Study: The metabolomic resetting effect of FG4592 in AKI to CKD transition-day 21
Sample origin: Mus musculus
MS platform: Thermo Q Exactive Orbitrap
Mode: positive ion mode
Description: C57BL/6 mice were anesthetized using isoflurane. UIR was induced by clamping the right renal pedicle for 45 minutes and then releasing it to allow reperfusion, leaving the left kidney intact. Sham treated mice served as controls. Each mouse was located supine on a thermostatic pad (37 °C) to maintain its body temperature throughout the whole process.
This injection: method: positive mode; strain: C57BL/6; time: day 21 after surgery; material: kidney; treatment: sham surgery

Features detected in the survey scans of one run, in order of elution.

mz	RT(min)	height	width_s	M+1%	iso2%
208.1	5.84	6.5e5	14	-	-
172.1	5.84	4.4e5	12	-	-
187.1	5.84	2.8e5	8	-	-
185.1	5.84	2.3e5	11	-	-
311.1	5.84	2.2e5	9	-	-
167.1	5.84	2.1e5	21	-	-
125.1	5.84	2.0e5	12	-	-
122.1	5.84	1.9e5	50	-	-
171.1	5.87	1.9e6	6	12	-
123.1	5.87	1.4e6	6	-	-
194.1	5.87	1.0e6	9	11	-
190.0	5.87	1.0e6	18	8	-
183.0	5.87	9.1e5	6	-	-
246.1	5.87	2.1e5	11	-	-
205.1	5.90	2.1e6	9	12	4
171.1	5.90	2.1e6	6	10	-
146.1	5.90	1.4e6	8	-	-
302.2	5.90	1.2e6	6	-	-
311.1	5.90	1.2e6	6	-	-
167.1	5.90	8.8e5	8	-	-
144.1	5.90	5.7e5	6	-	-
423.2	5.90	3.4e5	8	-	-
127.0	5.92	1.6e6	56	-	-
128.1	5.92	1.1e6	12	-	-
144.1	5.92	9.5e5	29	-	-
111.1	5.92	8.5e5	12	-	-
129.1	5.92	6.6e5	17	-	-
114.1	5.92	5.0e5	9	-	-
129.1	5.92	3.9e5	22	-	-
237.2	5.92	3.5e5	12	-	-
297.1	5.92	3.2e5	6	-	-
160.1	5.92	2.7e5	14	-	-
221.2	5.92	2.4e5	11	-	-
182.1	5.92	2.3e5	15	-	-
205.1	5.94	2.9e6	61	9	3
171.1	5.94	2.0e6	6	11	-
194.1	5.94	1.2e6	34	10	14
325.2	5.94	7.7e5	17	11	-
107.1	5.94	5.0e5	14	-	-
219.1	5.94	4.2e5	6	-	-
167.0	5.94	3.9e5	8	-	-
99.1	5.94	3.1e5	15	-	-
384.1	5.97	3.1e6	6	13	-
280.1	5.97	1.9e6	8	15	3
252.1	5.97	5.0e5	6	-	-
158.1	5.97	5.0e5	17	-	-
160.1	5.97	3.3e5	26	-	-
99.0	5.97	3.0e5	56	-	-
220.1	6.00	2.3e6	6	-	-
195.1	6.00	2.0e6	6	8	7
240.2	6.00	2.0e6	6	-	-
123.1	6.00	1.4e6	11	11	19
312.1	6.00	7.5e5	5	-	-
217.1	6.00	7.2e5	6	-	-
144.1	6.00	5.7e5	6	-	-
158.1	6.00	5.1e5	20	-	-
227.1	6.00	3.5e5	6	-	-
139.1	6.00	3.0e5	14	-	-
273.2	6.00	2.4e5	6	-	-
250.1	6.00	1.9e5	6	-	-
382.1	6.02	1.5e6	8	18	-
145.0	6.02	1.2e6	18	-	-
342.1	6.02	9.0e5	8	14	-
114.1	6.02	5.0e5	26	-	-
192.1	6.02	2.9e5	23	-	-
131.1	6.02	2.8e5	8	-	-
182.1	6.02	2.1e5	14	-	-
117.1	6.02	1.8e5	14	-	-
202.1	6.05	2.3e6	5	11	-
155.0	6.05	2.3e6	9	8	-
128.1	6.05	1.5e6	6	-	-
199.2	6.05	1.1e6	48	-	-
184.1	6.05	9.5e5	6	-	-
111.1	6.05	9.0e5	14	-	-
144.1	6.05	7.9e5	6	-	-
130.1	6.05	6.7e5	26	9	-
258.1	6.05	3.7e5	8	-	-
188.1	6.05	3.6e5	8	-	-
206.1	6.05	3.1e5	9	-	-
187.1	6.05	3.1e5	15	-	-
217.2	6.05	2.9e5	50	-	-
167.1	6.05	2.1e5	17	-	-
158.1	6.05	2.1e5	6	-	-
231.2	6.05	2.0e5	8	-	-
171.1	6.07	2.1e6	12	-	-
184.1	6.07	7.8e5	8	-	-
136.1	6.07	7.5e5	17	-	-
114.1	6.07	6.5e5	18	-	-
279.1	6.07	4.8e5	6	-	-
152.1	6.07	3.1e5	26	-	-
153.1	6.07	2.2e5	234	-	-
167.1	6.07	2.0e5	18	-	-
243.2	6.10	2.8e6	5	-	-
485.4	6.10	2.0e6	5	-	-
318.2	6.10	7.1e5	6	-	-
144.1	6.10	6.1e5	9	-	-
158.1	6.10	4.9e5	35	-	-
196.1	6.10	3.7e5	8	-	-
192.1	6.10	3.3e5	6	-	-
137.1	6.10	2.4e5	11	-	-
